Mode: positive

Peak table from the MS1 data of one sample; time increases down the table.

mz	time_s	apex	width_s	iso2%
108.964	648	1.3e1	15	-
241.883	648	1.2e1	9	-
391.289	648	1.0e1	9	-
153.128	648	8.1e0	8	-
332.839	648	6.1e0	8	-
147.941	649	2.1e1	24	-
284.910	649	1.0e1	7	-
181.930	650	2.0e1	8	-
183.929	650	1.7e1	6	-
128.955	650	1.3e1	30	-
283.852	650	1.2e1	8	-
337.839	650	6.1e0	7	-
108.022	650	4.1e0	4	-
119.016	650	3.0e0	6	-
178.996	651	2.3e1	19	-
133.979	651	1.7e1	12	-
116.972	651	1.1e1	6	-
135.927	651	5.1e0	7	-
178.991	652	2.1e1	19	-
211.437	652	1.2e1	16	-
195.995	652	8.1e0	16	-
146.963	652	8.0e0	8	-
100.862	652	6.7e0	6	-
106.913	652	6.1e0	10	-
121.958	652	5.1e0	6	-
156.992	653	2.1e1	21	-
258.890	653	1.2e1	5	-
124.966	653	1.0e1	7	-
259.852	653	1.0e1	8	-
103.963	654	1.5e1	17	-
102.966	654	1.2e1	7	-
256.922	654	8.1e0	6	-
133.976	655	2.4e1	7	-
158.005	655	2.1e1	19	-
126.966	655	1.3e1	3	-
306.887	655	1.1e1	8	-
185.929	656	2.0e1	14	-
144.986	656	1.5e1	12	-
100.960	657	2.5e1	14	-
184.925	657	1.8e1	24	-
185.994	657	1.2e1	10	-
179.072	657	9.1e0	12	-
255.866	657	6.4e0	12	-
295.896	658	1.3e1	9	-
133.937	659	1.2e1	8	-
125.970	660	2.5e1	15	-
135.974	660	1.3e1	17	-
128.959	660	1.2e1	12	-
188.978	660	9.1e0	13	-
108.026	660	4.1e0	7	-
103.009	661	4.1e0	10	-
184.931	662	2.2e1	10	-
100.363	662	8.1e0	15	-
285.855	662	7.1e0	10	-
156.992	663	2.1e1	5	-
161.975	663	8.1e0	7	-
391.294	663	6.1e0	12	-
185.929	664	2.0e1	14	-
100.109	664	7.6e0	13	-
114.960	665	2.6e1	14	-
126.967	665	1.0e1	10	-
118.965	665	9.7e0	14	-
100.214	665	6.3e0	9	-
109.973	666	1.8e1	6	-
146.961	666	7.1e0	12	-
108.908	666	6.1e0	12	-
101.193	666	5.7e0	8	-
106.907	666	5.1e0	7	-
181.931	667	2.3e1	6	-
155.974	667	1.1e1	7	-
102.132	667	1.0e1	19	-
116.968	667	7.3e0	6	-
244.015	667	5.1e0	7	-
101.214	667	3.0e0	7	-
124.967	668	1.3e1	14	-
257.854	668	6.3e0	10	-
102.012	669	9.7e0	6	-
113.521	669	9.1e0	22	-
426.838	669	5.1e0	12	-
127.968	669	5.1e0	6	-
111.648	669	3.0e0	7	-
108.964	670	1.1e1	17	-
268.894	670	6.4e0	6	-
293.885	671	1.9e1	19	-
102.957	671	1.3e1	11	-
185.989	671	1.1e1	16	-
241.882	671	1.1e1	8	-
163.975	672	7.1e0	12	-
100.754	672	4.7e0	9	-
125.965	673	2.1e1	16	-
110.983	673	1.8e1	6	-
244.889	673	9.0e0	15	-
391.286	673	6.1e0	7	-
156.995	674	1.5e1	20	-
302.868	674	1.0e1	7	-
126.973	674	8.1e0	6	-
100.160	674	7.1e0	9	-
128.030	674	4.1e0	7	-
133.979	675	2.1e1	24	-
114.962	676	2.4e1	16	-
